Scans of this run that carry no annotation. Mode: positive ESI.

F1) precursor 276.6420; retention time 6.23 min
104.1082 <31>
112.9899 <100>
121.0175 <35>
132.0034 <32>
134.0278 <33>
136.9306 <56>
137.0560 <56>
154.9407 <40>
159.0477 <32>
162.9428 <77>
167.0455 <39>
180.9637 <35>
184.0715 <82>
185.1012 <30>
186.0800 <28>
190.9629 <28>
192.9593 <70>
197.0780 <30>
208.0040 <39>
210.9677 <35>
216.9208 <37>
247.1065 <39>
254.9875 <52>
260.0707 <32>

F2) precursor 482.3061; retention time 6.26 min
98.9830 <5>
100.0511 <4>
104.1072 <4>
121.0593 <3>
121.1031 <4>
133.0965 <4>
136.9305 <4>
150.0663 <4>
166.0583 <4>
166.9948 <3>
168.0785 <22>
184.0718 <7>
216.0251 <3>
219.0897 <4>
220.1337 <3>
229.0299 <3>
243.2894 <3>
250.1854 <3>
257.0246 <4>
260.2059 <4>
266.2405 <4>
270.1973 <3>
274.0614 <3>
275.0408 <4>
283.2201 <4>
283.3102 <4>
308.2962 <4>
309.0644 <4>
310.3095 <100>
311.3146 <31>
312.3109 <5>
318.2422 <3>
328.3166 <6>
337.1140 <4>
344.1330 <4>
408.2878 <4>

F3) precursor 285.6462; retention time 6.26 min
95.0838 <31>
98.9869 <31>
104.1065 <85>
112.9910 <100>
113.0591 <27>
118.9205 <20>
131.0061 <35>
149.0139 <29>
151.0714 <20>
153.0789 <29>
158.0356 <29>
171.0812 <26>
177.0253 <20>
178.0250 <20>
180.9536 <20>
184.0747 <76>
186.2296 <24>
198.9714 <23>
199.0641 <27>
201.1671 <31>
203.1223 <36>
208.0014 <27>
210.9640 <40>
224.1022 <23>
228.9793 <41>
240.1012 <46>
240.2321 <22>
244.0194 <29>
247.8865 <25>
254.9953 <28>
276.7531 <21>
281.1240 <25>
283.2770 <24>

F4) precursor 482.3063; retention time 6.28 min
104.1086 <28>
107.0840 <13>
127.0078 <17>
135.0021 <16>
140.9606 <13>
168.0786 <36>
180.1504 <19>
184.0740 <26>
187.0181 <14>
197.1314 <12>
199.1091 <12>
205.1925 <12>
213.1187 <12>
213.1623 <16>
236.9553 <12>
246.0414 <18>
271.2027 <13>
279.2020 <12>
280.1073 <12>
289.0914 <13>
293.0674 <12>
297.2112 <14>
310.3099 <100>
311.3085 <57>
324.0377 <15>
361.0607 <12>
365.1830 <14>
403.2128 <13>
412.2949 <15>
436.2197 <14>
438.6630 <12>
439.1925 <14>
459.2467 <12>
466.2823 <12>
480.2489 <13>
482.3097 <16>

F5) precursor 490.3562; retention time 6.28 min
104.1075 <100>
132.1059 <53>
133.1012 <50>
137.0773 <51>
146.0697 <51>
161.0950 <56>
165.0111 <60>
169.1007 <57>
175.0898 <56>
177.1049 <57>
178.1101 <87>
184.0771 <89>
185.0989 <64>
198.0126 <60>
203.1025 <62>
217.1235 <57>
220.9495 <49>
228.1754 <50>
229.1282 <59>
252.1410 <65>
259.0452 <59>
277.1840 <53>
291.0947 <59>
292.1823 <50>
303.1556 <51>
314.2733 <59>
318.1465 <52>
323.1570 <52>
324.1524 <49>
351.6685 <57>
353.2752 <51>
355.0804 <50>
413.2896 <52>
427.3250 <50>
431.2722 <49>
478.3387 <76>

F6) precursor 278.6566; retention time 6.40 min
91.0533 <25>
94.0734 <25>
95.0883 <58>
96.0916 <27>
104.1066 <74>
105.1117 <53>
107.0871 <30>
109.0988 <28>
112.9909 <87>
113.9982 <27>
119.9252 <26>
124.9968 <29>
130.9999 <31>
136.0071 <34>
136.9276 <73>
137.0093 <33>
148.0772 <30>
151.1443 <32>
154.9398 <37>
154.9679 <24>
158.0340 <25>
166.1296 <25>
179.1388 <28>
180.9518 <39>
184.0711 <100>
192.9550 <54>
198.9674 <27>
210.9667 <68>
219.1597 <38>
228.9740 <38>
236.9798 <28>
244.2146 <25>
249.1313 <25>
254.9922 <35>
259.1180 <30>
261.1563 <29>

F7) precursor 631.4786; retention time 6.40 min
104.1066 <4>
128.9571 <4>
151.0930 <4>
158.9597 <4>
184.0728 <10>
185.0766 <4>
206.0594 <4>
206.1135 <10>
209.1074 <4>
226.9528 <6>
247.1062 <4>
251.1217 <5>
283.1523 <4>
318.2388 <100>
318.3092 <4>
319.0726 <4>
319.2394 <20>
320.2544 <6>
334.2189 <4>
336.2483 <14>
337.2464 <6>
346.2249 <4>
349.7108 <4>
364.2430 <5>
411.2477 <4>
433.2100 <4>
445.2563 <10>
449.2762 <5>
455.6586 <4>
461.7452 <4>
482.3704 <6>
485.1947 <6>
490.1942 <4>
516.2780 <4>
540.3005 <4>
575.2979 <7>

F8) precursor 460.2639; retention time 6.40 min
99.0302 <16>
111.0491 <15>
114.0535 <14>
120.9679 <31>
123.1282 <15>
145.9946 <25>
163.0378 <16>
167.0492 <14>
171.9957 <16>
176.9921 <100>
180.0804 <16>
187.0393 <15>
190.0644 <14>
191.1414 <16>
195.0060 <13>
221.1115 <15>
232.0752 <18>
239.1808 <17>
244.0343 <18>
262.9282 <16>
314.2139 <13>
320.2575 <19>
333.1746 <20>
341.1799 <13>
371.3075 <14>
383.6610 <16>
393.3065 <14>
399.2888 <18>
407.3221 <15>
417.2348 <77>
418.2423 <16>
419.2597 <15>
422.2985 <13>
436.7339 <17>
442.1992 <14>
457.2680 <17>

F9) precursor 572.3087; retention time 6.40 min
104.1070 <43>
131.0674 <11>
132.1039 <14>
153.1056 <10>
184.0758 <10>
205.1463 <10>
205.1919 <10>
206.0537 <9>
213.0193 <13>
219.1391 <10>
227.1987 <11>
236.0058 <10>
275.0302 <11>
278.1812 <12>
318.2424 <10>
324.6854 <13>
331.2231 <11>
360.6815 <10>
365.1856 <15>
366.2003 <9>
372.1401 <13>
421.1255 <10>
427.8788 <13>
445.2668 <100>
446.2670 <26>
469.2527 <10>
472.3339 <11>
475.2970 <11>
483.3646 <11>
489.2825 <10>
504.3424 <28>
505.3415 <21>
506.3496 <11>
531.2762 <10>
535.2101 <11>
570.3408 <14>

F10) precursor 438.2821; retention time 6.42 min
98.9808 <18>
104.1020 <18>
110.1033 <15>
111.1142 <18>
123.0908 <16>
130.0761 <18>
140.9934 <17>
141.0667 <18>
155.0102 <17>
155.0746 <16>
159.1205 <23>
162.9498 <18>
173.0964 <16>
175.1500 <19>
177.1628 <15>
184.0724 <29>
195.1159 <19>
197.1377 <19>
198.1298 <15>
212.1519 <17>
228.9723 <17>
249.1693 <17>
253.0071 <16>
266.2856 <100>
267.2885 <32>
284.2986 <23>
293.1417 <16>
307.1774 <17>
318.2342 <16>
345.3445 <18>
364.2548 <18>
371.1637 <17>
379.2769 <20>
394.2823 <16>
403.2399 <17>
424.9696 <16>

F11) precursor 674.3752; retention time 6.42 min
104.1043 <26>
146.9792 <20>
167.8967 <18>
181.1290 <18>
184.0724 <100>
185.0741 <17>
192.9868 <18>
220.9313 <18>
226.1114 <18>
227.1990 <26>
233.1530 <18>
247.0595 <17>
318.2392 <36>
358.2067 <21>
377.1849 <20>
378.2157 <18>
382.3294 <20>
402.2414 <25>
411.1996 <22>
445.2665 <30>
445.3230 <20>
446.2751 <18>
458.7485 <24>
462.1349 <18>
483.3559 <19>
487.2645 <19>
491.2925 <32>
491.3341 <53>
504.3693 <21>
540.3010 <24>
610.2213 <20>
615.3219 <39>
616.3367 <26>
617.3182 <22>
672.3403 <19>
672.3781 <21>

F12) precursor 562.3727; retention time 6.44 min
91.0561 <27>
104.1074 <100>
132.1023 <80>
142.0470 <25>
147.0168 <100>
165.0211 <24>
178.1080 <26>
184.0728 <55>
212.0506 <23>
220.9255 <31>
268.9456 <22>
291.1519 <24>
291.1995 <23>
296.0214 <22>
303.0270 <22>
313.2767 <23>
338.9101 <28>
349.2091 <27>
362.2447 <28>
396.2411 <25>
405.2769 <22>
407.2946 <28>
427.2335 <23>
429.2103 <23>
434.2054 <23>
445.2702 <29>
453.3089 <23>
462.2590 <27>
472.3656 <48>
486.3076 <35>
494.2925 <32>
538.3140 <31>
543.3171 <28>
552.3303 <32>
559.3307 <24>
560.2018 <23>

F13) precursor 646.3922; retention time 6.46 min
104.1073 <71>
121.0659 <20>
132.0981 <39>
147.1179 <27>
184.0723 <100>
229.0963 <19>
279.9076 <20>
289.1609 <24>
304.0539 <19>
318.2566 <25>
367.2702 <21>
407.2030 <22>
453.2970 <24>
459.1802 <20>
463.2960 <23>
464.3362 <22>
472.3529 <20>
473.3656 <22>
474.3360 <27>
478.2406 <22>
481.3400 <22>
506.3570 <22>
508.3832 <20>
517.2863 <39>
518.2954 <22>
551.3683 <19>
577.3891 <28>
587.1328 <19>
587.2994 <71>
588.2841 <22>
589.3116 <42>
590.3066 <25>
597.3714 <20>
627.0274 <20>
630.7956 <20>
644.3937 <22>

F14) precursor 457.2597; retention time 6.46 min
104.1045 <77>
107.0918 <100>
115.0571 <71>
123.1154 <86>
127.0818 <81>
135.0785 <77>
137.0261 <77>
157.0166 <77>
170.0807 <83>
171.1126 <79>
173.1309 <68>
181.0571 <72>
183.0792 <81>
184.0717 <96>
185.0903 <68>
189.0212 <72>
189.0950 <69>
193.0509 <79>
209.0995 <81>
211.0697 <100>
211.1419 <72>
215.1807 <72>
231.0162 <91>
239.0862 <76>
243.1719 <74>
249.1919 <76>
251.1782 <71>
253.1819 <94>
261.9715 <69>
270.1943 <83>
311.2236 <69>
313.1505 <91>
327.2413 <88>
348.2992 <82>
414.0993 <83>
447.2875 <71>

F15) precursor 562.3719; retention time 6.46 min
102.0839 <39>
102.9523 <49>
104.1065 <100>
132.0987 <67>
147.0169 <44>
157.0865 <34>
157.1064 <40>
158.9603 <39>
173.1309 <45>
184.0736 <89>
203.0033 <35>
219.1311 <40>
222.1167 <34>
239.2247 <36>
249.1762 <35>
261.0221 <35>
266.0849 <36>
267.0369 <35>
281.1075 <44>
285.2300 <41>
298.9155 <44>
299.8969 <37>
308.0298 <39>
319.1982 <38>
326.2017 <49>
358.2339 <38>
359.9461 <43>
370.0712 <35>
423.2043 <43>
427.2631 <69>
433.2985 <36>
464.3506 <41>
507.2351 <43>
517.2887 <46>
543.3042 <46>
560.4102 <36>

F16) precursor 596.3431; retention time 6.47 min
95.1054 <8>
98.9850 <6>
105.1100 <7>
126.0921 <7>
142.0426 <7>
166.0610 <7>
181.1348 <9>
183.0603 <6>
184.0723 <100>
185.0742 <7>
186.0722 <8>
199.0895 <7>
213.0171 <6>
249.1573 <8>
270.0961 <6>
271.1208 <8>
308.2953 <6>
309.2941 <7>
311.1253 <7>
318.2366 <8>
319.2480 <11>
321.1746 <7>
341.3185 <8>
352.0084 <7>
375.1497 <7>
379.1655 <7>
405.0974 <7>
423.2588 <7>
479.3835 <7>
482.3497 <8>
504.3080 <7>
512.7722 <11>
553.3047 <8>
560.3254 <7>
593.2558 <7>
593.4022 <7>

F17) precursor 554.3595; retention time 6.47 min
104.1061 <11>
104.1269 <5>
105.1100 <4>
124.1177 <3>
127.1536 <3>
155.9660 <4>
158.0842 <4>
160.0598 <6>
184.0726 <100>
185.0745 <27>
186.0780 <5>
187.0808 <4>
201.0205 <4>
203.0572 <4>
211.1015 <3>
220.1250 <4>
240.0874 <3>
243.0134 <5>
280.2573 <4>
289.1618 <4>
296.1247 <3>
297.1152 <5>
303.1973 <3>
321.2709 <3>
327.0109 <4>
342.2162 <4>
343.2109 <4>
371.1324 <4>
419.2301 <4>
440.7205 <5>
443.1387 <4>
453.2631 <4>
478.3431 <4>
479.0940 <4>
513.3281 <4>
551.3157 <6>

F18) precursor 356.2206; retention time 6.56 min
104.1027 <17>
109.0988 <12>
111.0793 <10>
119.0850 <10>
125.0634 <13>
131.0058 <9>
133.0971 <23>
137.0596 <100>
138.0589 <11>
147.0752 <9>
151.0737 <10>
152.9872 <13>
160.0856 <12>
163.1113 <20>
164.1474 <13>
170.9932 <17>
175.1145 <11>
179.1040 <12>
179.1392 <12>
180.9625 <11>
184.0733 <12>
185.0060 <12>
190.0093 <11>
207.0195 <21>
210.9733 <10>
213.0335 <13>
217.1870 <12>
223.0865 <10>
228.9718 <10>
229.1434 <11>
232.2114 <10>
236.9787 <11>
279.9861 <10>
283.1419 <10>
321.2537 <19>
336.0465 <11>

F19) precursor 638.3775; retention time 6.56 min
98.9853 <4>
147.0858 <3>
167.0027 <2>
168.9621 <5>
184.0720 <100>
184.1100 <3>
184.1408 <2>
185.0741 <5>
186.0779 <6>
195.0996 <3>
226.1078 <2>
228.0392 <5>
268.9285 <2>
301.2169 <2>
374.7896 <2>
377.2324 <3>
384.3118 <3>
408.2097 <2>
409.7351 <3>
423.2234 <10>
424.2245 <3>
441.2366 <2>
445.2632 <2>
467.2384 <7>
489.2511 <2>
496.3374 <3>
526.3244 <7>
528.3438 <2>
581.2653 <4>
581.3266 <3>
582.2797 <2>
608.2844 <3>
618.3888 <4>
635.3402 <3>
635.4124 <2>
636.3860 <3>

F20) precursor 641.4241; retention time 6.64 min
133.0881 <17>
134.0810 <4>
134.0971 <5>
164.9343 <4>
167.0703 <4>
177.1126 <5>
184.0729 <23>
200.9554 <4>
214.7895 <4>
227.1243 <5>
227.2006 <100>
228.2025 <25>
229.2166 <4>
234.0385 <5>
268.1566 <4>
285.2264 <5>
303.2040 <4>
313.0974 <4>
320.2565 <5>
324.1594 <4>
339.2880 <8>
343.2130 <4>
360.2706 <4>
385.2112 <4>
393.2917 <4>
459.2539 <5>
461.3103 <4>
465.7407 <4>
493.2131 <4>
512.2897 <4>
520.2664 <4>
547.3237 <4>
585.3200 <5>
638.3789 <6>
639.4355 <4>
641.4149 <5>

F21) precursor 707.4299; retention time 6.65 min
111.0410 <10>
124.9971 <10>
146.9802 <9>
163.1526 <10>
179.0301 <11>
183.0547 <9>
184.0725 <100>
185.0744 <18>
221.1387 <11>
226.9504 <9>
250.1854 <10>
283.0090 <8>
291.1964 <8>
320.2541 <13>
329.1590 <10>
339.2916 <14>
377.2724 <9>
379.3123 <8>
381.3228 <9>
385.1213 <8>
409.2332 <10>
411.2124 <8>
412.0765 <17>
417.2150 <9>
419.2704 <9>
440.4945 <8>
454.3268 <13>
487.2872 <9>
502.3028 <10>
527.3170 <9>
581.3069 <8>
645.3895 <8>
647.3822 <9>
651.3116 <16>
670.3899 <10>
705.4371 <11>

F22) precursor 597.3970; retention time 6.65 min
95.0917 <2>
98.0684 <3>
117.0917 <2>
124.9995 <4>
131.0700 <3>
133.0840 <9>
151.1570 <3>
158.0781 <5>
177.1103 <5>
184.0732 <80>
185.0759 <6>
226.1925 <2>
227.0973 <3>
227.2004 <100>
228.2012 <19>
229.2053 <4>
320.2531 <5>
339.2855 <4>
339.3722 <2>
358.0754 <2>
368.6862 <3>
375.1339 <3>
388.2090 <3>
435.2680 <3>
460.2892 <2>
482.3708 <3>
493.2906 <2>
501.3175 <2>
515.3210 <2>
531.2408 <2>
535.8009 <2>
537.3016 <3>
538.7301 <3>
594.4044 <3>
595.3813 <3>
595.4365 <2>

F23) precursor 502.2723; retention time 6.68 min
120.9660 <28>
157.1037 <16>
160.0962 <20>
161.0975 <18>
164.0110 <19>
167.0856 <20>
168.0749 <17>
176.9899 <21>
177.0915 <18>
184.0680 <29>
195.0006 <59>
224.1140 <17>
229.0930 <19>
247.2382 <18>
249.0691 <20>
253.0296 <17>
291.0401 <20>
314.2711 <20>
320.2586 <17>
339.2871 <63>
340.2896 <32>
341.3086 <36>
341.7704 <17>
369.2174 <20>
376.0866 <17>
379.2728 <20>
397.2364 <18>
409.8896 <17>
441.2401 <41>
445.2636 <56>
451.2776 <17>
459.2456 <100>
460.2477 <31>
461.2489 <20>
483.1750 <17>
500.4311 <17>

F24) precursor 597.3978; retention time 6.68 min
47.0307 <8>
125.0009 <13>
136.0817 <8>
140.0759 <6>
142.9999 <6>
181.1265 <8>
184.0721 <100>
185.0762 <8>
187.1132 <7>
193.0506 <7>
200.0451 <8>
201.1755 <6>
227.2003 <37>
238.9536 <6>
255.0819 <8>
292.9138 <8>
305.2345 <8>
341.3181 <8>
365.7077 <6>
367.1973 <7>
379.9016 <7>
390.7186 <6>
401.1490 <7>
405.2211 <6>
420.7141 <7>
449.2379 <7>
449.7442 <8>
482.3486 <7>
485.1500 <7>
506.3608 <6>
531.3448 <15>
537.3636 <6>
594.3538 <8>
595.3674 <10>
595.3835 <10>
597.4019 <7>

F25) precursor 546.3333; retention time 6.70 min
146.9817 <100>
147.9807 <10>
151.1448 <8>
164.9940 <9>
169.0983 <6>
179.0382 <6>
184.0717 <6>
194.9996 <7>
197.0783 <5>
217.9482 <6>
249.1540 <6>
266.1302 <6>
285.2831 <7>
286.2896 <6>
293.1729 <7>
321.2592 <8>
321.9738 <6>
334.0334 <5>
340.3098 <6>
341.3041 <60>
342.1681 <6>
342.3099 <16>
343.2196 <10>
353.3162 <6>
353.3499 <6>
363.2837 <8>
364.2859 <9>
424.0151 <6>
441.2318 <5>
459.2405 <9>
475.2377 <6>
485.2602 <13>
486.2666 <12>
487.2793 <63>
488.2822 <29>
544.3109 <6>

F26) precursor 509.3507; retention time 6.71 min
100.0750 <4>
104.1069 <12>
114.0889 <4>
133.0883 <8>
151.0714 <4>
162.1121 <5>
168.0754 <7>
184.0716 <30>
184.1875 <4>
191.0567 <4>
198.9967 <5>
212.0653 <4>
227.2009 <100>
227.2534 <4>
228.2075 <10>
246.0308 <5>
247.0225 <4>
263.1549 <4>
265.1506 <4>
313.2683 <4>
327.2051 <5>
333.1683 <4>
338.3050 <18>
340.2418 <4>
349.0497 <4>
353.2003 <5>
358.6896 <4>
369.1450 <4>
383.7011 <5>
385.2465 <5>
435.2549 <5>
446.2567 <4>
466.3397 <5>
467.2754 <5>
469.3397 <6>
495.2740 <5>

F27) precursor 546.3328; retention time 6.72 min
109.1041 <22>
124.0710 <16>
137.0632 <18>
139.0038 <15>
141.1283 <18>
146.9808 <91>
158.9701 <15>
171.0604 <20>
184.0735 <62>
187.0397 <16>
194.9356 <16>
203.1052 <20>
204.0407 <31>
205.0413 <18>
249.1508 <17>
267.1277 <17>
295.0876 <16>
299.6830 <21>
301.1628 <17>
319.1395 <45>
319.1729 <19>
341.3022 <100>
343.6679 <17>
346.8963 <17>
420.6979 <15>
442.2631 <18>
447.0808 <16>
451.2565 <16>
485.3213 <26>
486.2784 <17>
487.2762 <44>
488.2820 <40>
511.2541 <18>
512.8393 <15>
544.3187 <17>
546.3374 <62>

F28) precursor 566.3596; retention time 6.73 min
104.1085 <9>
106.0668 <15>
112.0773 <11>
124.0755 <10>
125.0105 <9>
130.0467 <9>
137.0912 <9>
168.0805 <10>
170.0805 <11>
172.0979 <9>
182.1270 <9>
184.0722 <100>
185.0769 <8>
189.1496 <8>
221.1298 <9>
227.1961 <25>
240.1087 <8>
245.0713 <9>
267.1244 <12>
271.0976 <8>
292.9991 <9>
301.0661 <10>
309.1272 <12>
320.0909 <9>
337.7317 <9>
348.6890 <11>
406.2153 <10>
416.1141 <12>
416.6826 <11>
427.8511 <12>
460.2081 <9>
477.2241 <9>
485.3430 <9>
497.3373 <9>
504.3969 <11>
563.3580 <14>

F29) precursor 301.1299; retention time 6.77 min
102.9299 <13>
104.1058 <17>
112.9899 <39>
117.0679 <14>
118.9201 <74>
125.0014 <16>
130.0284 <16>
130.1238 <14>
134.0232 <20>
135.9238 <14>
136.9293 <100>
139.0225 <35>
140.9273 <14>
148.9797 <18>
154.9396 <50>
162.9460 <28>
170.9899 <14>
174.9455 <17>
176.9324 <14>
180.9511 <14>
184.0723 <52>
184.0981 <24>
190.9602 <14>
195.1355 <16>
198.9626 <13>
204.9980 <19>
207.9639 <17>
210.9711 <30>
211.9636 <14>
213.1706 <13>
226.0067 <14>
228.9792 <23>
240.9974 <15>
246.9877 <21>
257.1391 <14>
271.1989 <14>

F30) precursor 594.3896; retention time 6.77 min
100.0788 <3>
104.1049 <7>
109.1053 <4>
120.9606 <3>
125.0013 <4>
132.0674 <3>
146.9872 <3>
160.0607 <7>
161.0632 <4>
179.0725 <3>
183.1407 <3>
184.0725 <100>
196.0679 <5>
221.0970 <4>
226.9471 <3>
258.1166 <4>
301.1473 <3>
317.2073 <5>
339.2862 <5>
369.1483 <3>
417.1536 <3>
424.1169 <3>
432.2335 <3>
435.2758 <3>
451.1461 <3>
454.2202 <3>
457.7773 <3>
482.3661 <3>
487.2978 <5>
506.3755 <3>
508.0770 <3>
543.2985 <3>
552.3649 <5>
583.2031 <3>
591.3392 <3>
592.4345 <3>

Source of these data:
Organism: Acropora yongei
Instrument: maXis
Study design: Acropora yongei corals were examined for changes in platelet-activating factor (PAF) and related lipids under tissue growth, shading versus higher UV light, and competitive interactions.
Run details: extract: 70% methanol; method: C18 UPLC, positive ESI, maXis Q-TOF; material: coral tissue extract
Project: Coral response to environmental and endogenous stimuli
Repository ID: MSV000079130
